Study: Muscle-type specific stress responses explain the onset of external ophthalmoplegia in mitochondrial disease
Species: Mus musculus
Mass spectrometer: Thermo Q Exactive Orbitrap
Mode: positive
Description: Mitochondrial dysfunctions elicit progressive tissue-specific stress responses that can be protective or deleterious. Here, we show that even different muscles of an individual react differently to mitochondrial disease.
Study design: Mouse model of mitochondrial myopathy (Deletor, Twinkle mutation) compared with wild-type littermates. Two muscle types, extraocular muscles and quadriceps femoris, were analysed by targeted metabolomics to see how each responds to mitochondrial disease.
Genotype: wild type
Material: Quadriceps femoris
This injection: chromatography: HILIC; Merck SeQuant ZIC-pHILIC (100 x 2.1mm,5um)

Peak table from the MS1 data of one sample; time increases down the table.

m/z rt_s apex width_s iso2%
407.176 119 2.6e5 16 -
353.266 120 2.4e6 20 -
334.251 120 1.8e6 14 -
374.254 120 1.6e6 16 -
311.222 120 1.5e6 14 -
295.190 120 7.1e5 12 -
339.193 120 7.0e5 10 -
339.251 120 7.0e5 14 -
386.196 120 6.8e5 17 -
346.295 120 6.7e5 15 -
283.227 120 6.3e5 13 -
467.298 120 6.3e5 17 -
275.201 120 5.3e5 12 -
257.211 120 4.6e5 9 -
295.263 120 4.0e5 12 -
337.200 120 3.9e5 9 -
306.243 120 3.6e5 15 -
436.269 120 3.4e5 10 -
379.149 120 3.4e5 14 -
361.274 120 3.1e5 9 -
367.246 120 3.1e5 14 -
445.316 120 2.6e5 10 -
317.174 120 2.4e5 6 -
261.221 120 2.4e5 7 -
298.274 121 1.7e6 15 -
315.196 121 1.7e6 17 -
374.196 121 6.4e5 15 -
356.233 121 5.3e5 16 -
312.253 121 5.3e5 21 -
288.217 121 5.1e5 13 -
283.190 121 5.0e5 13 -
353.231 121 4.3e5 19 -
317.269 121 4.1e5 9 -
368.243 121 3.9e5 19 -
251.200 121 3.9e5 14 -
305.211 121 3.7e5 15 -
357.203 121 3.5e5 20 -
256.227 121 3.2e5 13 -
372.274 121 3.1e5 16 -
255.232 121 3.0e5 9 -
287.222 121 3.0e5 10 -
319.190 121 2.6e5 7 -
439.269 121 2.5e5 8 -
272.258 122 2.3e6 19 -
290.196 122 2.1e6 14 -
330.227 122 1.9e6 12 -
322.237 122 1.8e6 16 -
348.202 122 1.5e6 13 -
329.280 122 1.3e6 15 -
299.201 122 1.2e6 12 -
433.241 122 1.1e6 17 -
269.211 122 1.1e6 12 -
332.279 122 1.0e6 15 -
352.247 122 9.7e5 15 -
325.237 122 9.1e5 15 -
249.112 122 8.3e5 19 -
256.263 122 8.0e5 21 -
310.238 122 8.0e5 13 -
320.256 122 7.6e5 17 -
303.195 122 7.3e5 17 -
643.285 122 6.7e5 15 -
328.248 122 6.7e5 17 -
369.170 122 6.0e5 17 -
267.159 122 5.5e5 19 -
306.191 122 5.4e5 19 -
135.117 122 5.4e5 13 -
118.065 122 5.1e5 28 -
286.201 122 4.9e5 14 -
271.190 122 4.9e5 13 -
346.259 122 4.7e5 23 -
358.259 122 4.4e5 19 -
279.159 122 4.4e5 14 -
325.200 122 4.3e5 12 -
193.159 122 4.1e5 17 -
255.195 122 4.0e5 15 -
292.191 122 4.0e5 12 -
336.216 122 3.9e5 7 -
229.180 122 3.8e5 13 -
376.306 122 3.8e5 13 -
351.215 122 3.8e5 16 -
320.222 122 3.7e5 15 -
327.216 122 3.7e5 13 -
297.206 122 3.6e5 13 -
354.214 122 3.6e5 15 -
347.290 122 3.6e5 21 -
324.253 122 3.5e5 13 -
320.207 122 3.5e5 12 -
326.232 122 3.4e5 10 -
323.185 122 3.4e5 14 -
287.164 122 3.3e5 17 -
570.256 122 3.3e5 22 -
399.358 122 2.5e5 17 -
300.700 123 2.8e6 23 -
276.181 123 2.6e6 10 -
293.191 123 2.2e6 23 -
294.243 123 2.0e6 16 -
249.148 123 1.8e6 13 -
241.143 123 1.7e6 12 -
278.248 123 1.4e6 16 -
548.275 123 1.4e6 13 -
259.154 123 1.4e6 10 -
275.169 123 1.4e6 8 -
105.070 123 1.3e6 16 -
308.222 123 1.3e6 12 -
121.065 123 1.0e6 17 -
239.164 123 9.6e5 14 -
250.191 123 9.6e5 7 -
227.164 123 9.3e5 17 -
278.186 123 9.3e5 15 -
175.112 123 8.7e5 22 -
181.122 123 8.5e5 16 -
289.180 123 8.4e5 17 -
257.175 123 8.2e5 10 -
191.143 123 8.0e5 19 -
231.123 123 7.9e5 15 -
309.170 123 7.7e5 14 -
281.136 123 7.6e5 13 -
266.139 123 7.6e5 19 -
239.128 123 7.5e5 20 -
253.180 123 7.1e5 15 -
265.143 123 7.0e5 13 -
191.179 123 6.9e5 14 -
353.157 123 6.7e5 17 -
279.194 123 6.4e5 24 -
249.185 123 6.4e5 16 -
292.227 123 6.4e5 20 -
478.293 123 6.4e5 15 -
318.228 123 6.3e5 13 -
321.206 123 5.8e5 20 -
269.175 123 5.7e5 12 -
209.154 123 5.6e5 23 -
334.186 123 5.6e5 12 -
331.204 123 5.6e5 7 -
332.207 123 5.5e5 13 -
360.238 123 5.5e5 15 -
272.222 123 5.5e5 15 -
318.241 123 5.4e5 20 -
288.181 123 5.2e5 15 -
338.232 123 5.1e5 14 -
281.174 123 5.0e5 14 -
215.143 123 5.0e5 27 -
302.252 123 5.0e5 19 -
261.133 123 4.9e5 12 -
241.180 123 4.9e5 19 -
286.238 123 4.9e5 17 -
272.186 123 4.6e5 14 -
191.107 123 4.5e5 15 -
225.185 123 4.4e5 10 -
265.179 123 4.1e5 13 -
242.211 123 4.0e5 16 -
239.201 123 3.9e5 10 -
350.232 123 3.8e5 26 -
223.169 123 3.8e5 12 -
418.280 123 3.7e5 20 -
311.185 123 3.6e5 13 -
311.164 123 3.5e5 13 -
276.232 123 3.5e5 15 -
312.217 123 3.4e5 10 -
278.211 123 3.3e5 6 -
270.243 123 3.3e5 20 -
295.152 123 3.2e5 10 -
155.107 123 3.1e5 10 -
105.068 123 3.0e5 17 -
161.096 123 2.8e5 19 -
251.164 123 2.8e5 9 -
263.149 123 2.6e5 9 -
230.211 125 2.6e6 14 -
306.206 125 1.1e6 16 -
309.227 125 8.4e5 14 -
233.138 125 7.4e5 10 -
280.191 125 5.1e5 13 -
281.102 125 4.9e5 21 -
431.144 125 4.6e5 20 -
301.180 125 4.4e5 23 -
304.212 125 4.1e5 16 -
291.158 125 3.7e5 21 -
403.279 125 3.6e5 30 -
502.293 125 3.6e5 10 -
383.399 125 3.5e5 40 -
393.251 125 3.5e5 12 -
331.175 125 3.4e5 16 -
231.138 125 3.2e5 10 -
263.164 125 2.8e5 7 -
225.149 126 9.5e5 13 -
221.117 126 7.2e5 14 -
323.147 126 5.6e5 16 -
262.165 126 5.4e5 15 -
362.181 126 5.2e5 6 -
334.236 126 4.8e5 13 -
320.170 126 4.3e5 9 -
300.217 126 4.2e5 21 -
299.147 126 4.0e5 9 -
292.175 126 3.8e5 9 -
247.133 126 3.8e5 10 -
294.191 126 3.8e5 22 -
328.212 126 3.4e5 12 -
384.296 126 3.3e5 22 -
123.080 126 3.3e5 10 -
278.160 126 3.3e5 17 -
583.255 126 3.2e5 6 -
247.154 126 3.1e5 13 -
322.201 126 3.1e5 14 -
276.144 126 3.0e5 17 -
305.174 126 3.0e5 12 -
243.123 126 2.9e5 9 -
218.139 127 2.8e6 13 -
201.112 127 2.1e6 13 -
273.110 127 1.3e6 9 -
318.191 127 1.3e6 13 -
199.133 127 1.1e6 10 -
177.127 127 1.0e6 15 -
213.149 127 9.9e5 13 -
205.122 127 8.7e5 16 -
243.159 127 8.0e5 12 -
248.149 127 7.3e5 19 -
107.049 127 7.0e5 15 -
232.118 127 5.6e5 12 -
213.112 127 5.3e5 21 -
255.159 127 5.3e5 20 -
253.143 127 5.2e5 22 -
245.138 127 5.0e5 14 -
204.105 127 4.9e5 8 -
274.165 127 4.3e5 21 -
203.184 127 4.1e5 8 -
652.411 127 3.7e5 13 -
324.216 127 3.7e5 14 -
318.168 127 3.3e5 6 -
379.248 127 3.1e5 8 -
217.144 127 2.6e5 10 -
200.201 128 1.6e6 16 -
187.097 128 1.4e6 12 -
564.359 128 7.2e5 15 -
229.107 128 7.1e5 12 -
326.253 128 6.8e5 15 -
211.169 128 6.4e5 15 -
301.217 128 6.3e5 15 -
331.190 128 6.2e5 23 -
237.149 128 5.0e5 17 -
197.154 128 4.8e5 16 -
306.155 128 4.1e5 12 -
269.137 128 2.7e5 8 -
278.175 128 2.6e5 6 -
204.123 129 2.3e6 13 -
318.300 129 1.8e6 19 -
183.102 129 1.1e6 27 -
366.212 129 9.3e5 14 -
229.144 129 9.1e5 12 -
227.128 129 8.4e5 17 -
332.171 129 7.7e5 12 -
304.175 129 7.4e5 15 -
371.168 129 6.7e5 14 -
195.138 129 5.9e5 19 -
151.075 129 5.5e5 13 -
203.128 129 4.9e5 10 -
376.190 129 4.8e5 9 -
301.165 129 4.7e5 19 -
608.385 129 4.3e5 15 -
207.159 129 4.3e5 10 -
274.142 129 4.1e5 7 -
257.138 129 3.6e5 12 -
149.096 129 3.6e5 19 -
215.092 129 3.6e5 13 -
622.364 129 3.5e5 9 -
135.080 130 2.8e6 19 -
202.144 130 2.4e6 13 -
252.159 130 1.4e6 17 -
214.180 130 1.4e6 14 -
217.122 130 1.2e6 14 -
250.178 130 1.2e6 14 -
185.117 130 1.1e6 15 -
219.138 130 1.0e6 19 -
236.165 130 9.1e5 15 -
238.120 130 8.6e5 19 -
221.154 130 8.2e5 13 -
137.060 130 6.9e5 12 -
290.160 130 6.6e5 15 -
153.091 130 6.1e5 19 -
237.077 130 5.9e5 12 -
226.217 130 5.5e5 19 -
201.149 130 3.4e5 8 -
233.153 130 3.1e5 9 -
280.154 130 3.0e5 7 -
273.167 131 1.3e6 15 -
200.165 131 1.1e6 15 -
222.149 131 9.9e5 12 -
201.127 131 9.4e5 15 -
223.133 131 9.0e5 14 -
325.249 131 7.3e5 14 -
155.070 131 3.2e5 8 -
264.159 131 3.0e5 13 -
214.123 133 1.4e6 14 -
520.333 133 1.3e6 14 -
270.191 133 8.3e5 12 -
299.123 133 7.9e5 14 -
195.102 133 7.5e5 16 -
173.081 133 6.6e5 13 -
149.060 133 5.3e5 21 -
250.144 133 3.8e5 17 -
288.154 133 3.7e5 6 -
196.170 133 3.4e5 14 -
208.170 133 3.2e5 10 -
287.237 133 2.9e5 10 -
198.185 134 2.5e6 14 -
476.307 134 2.1e6 13 -
219.047 134 2.0e6 13 -
171.102 134 1.9e6 10 -
484.231 134 1.7e6 9 -
188.128 134 1.7e6 13 -
232.133 134 1.4e6 15 -
346.222 134 9.7e5 15 -
242.175 134 9.4e5 13 -
217.107 134 8.9e5 19 -
274.084 134 8.8e5 10 -
211.133 134 8.2e5 15 -
198.149 134 8.1e5 13 -
534.311 134 8.1e5 8 -
209.118 134 6.8e5 15 -
130.159 134 6.7e5 36 -
336.202 134 6.6e5 13 -
311.233 134 6.5e5 12 -
187.133 134 6.5e5 12 -
216.123 134 6.2e5 12 -
578.338 134 5.6e5 12 -
297.217 134 5.5e5 10 -
237.170 134 5.3e5 13 -
245.186 134 5.2e5 10 -
163.133 134 5.1e5 12 -
390.071 134 5.0e5 10 -
183.138 134 4.9e5 16 -
224.164 134 4.8e5 14 -
220.118 134 4.7e5 9 -
257.057 134 4.6e5 10 -
257.222 134 4.3e5 6 -
342.239 134 4.3e5 9 -
277.180 134 4.0e5 8 -
234.149 134 4.0e5 16 -
304.285 134 4.0e5 8 -
357.152 134 3.8e5 7 -
180.175 134 3.8e5 6 -
220.146 134 3.7e5 12 -
237.185 134 3.6e5 19 -
343.259 134 3.5e5 12 -
288.196 134 3.5e5 10 -
319.304 134 3.5e5 15 -
289.249 134 3.4e5 7 -
358.243 134 3.0e5 7 -
210.185 134 3.0e5 19 -
211.096 134 3.0e5 9 -
317.243 134 2.5e5 10 -
270.218 135 1.2e6 13 -
234.134 135 1.0e6 15 -
186.149 135 8.9e5 20 -
319.259 135 7.7e5 12 -
169.122 135 7.2e5 17 -
248.186 135 7.2e5 8 -
227.212 135 7.2e5 14 -
341.157 135 6.1e5 9 -
324.226 135 6.1e5 12 -
219.123 135 5.5e5 13 -
193.122 135 5.3e5 22 -
188.165 135 4.9e5 13 -
181.086 135 4.5e5 9 -
302.305 135 4.4e5 16 -
343.188 135 4.1e5 34 -
200.128 135 4.0e5 21 -
314.218 135 3.8e5 12 -
212.128 135 3.7e5 16 -
194.154 135 3.6e5 10 -
172.170 135 3.6e5 16 -
300.181 135 3.6e5 14 -
189.112 135 3.5e5 7 -
298.186 135 3.3e5 6 -
334.295 135 3.2e5 27 -
203.147 135 3.2e5 7 -
240.144 135 3.2e5 6 -
376.233 135 3.2e5 14 -
253.105 135 3.1e5 8 -
169.134 135 3.1e5 13 -
287.148 135 3.0e5 15 -
339.141 135 2.7e5 14 -
171.149 136 1.5e6 13 -
490.286 136 1.2e6 9 -
262.074 136 1.1e6 9 -
202.107 136 9.0e5 12 -
180.138 136 7.1e5 12 -
276.253 136 6.8e5 12 -
226.165 136 5.1e5 9 -
223.144 136 4.5e5 10 -
241.105 136 3.4e5 10 -
487.262 136 3.3e5 13 -
238.179 136 3.3e5 6 -
264.181 136 3.2e5 15 -
216.097 136 3.0e5 10 -
127.112 136 2.9e5 13 -
206.118 136 2.8e5 19 -
280.167 136 2.2e5 6 -
146.118 137 7.8e5 13 -
260.259 137 7.2e5 13 -
254.160 137 6.0e5 10 -
149.117 137 5.3e5 7 -
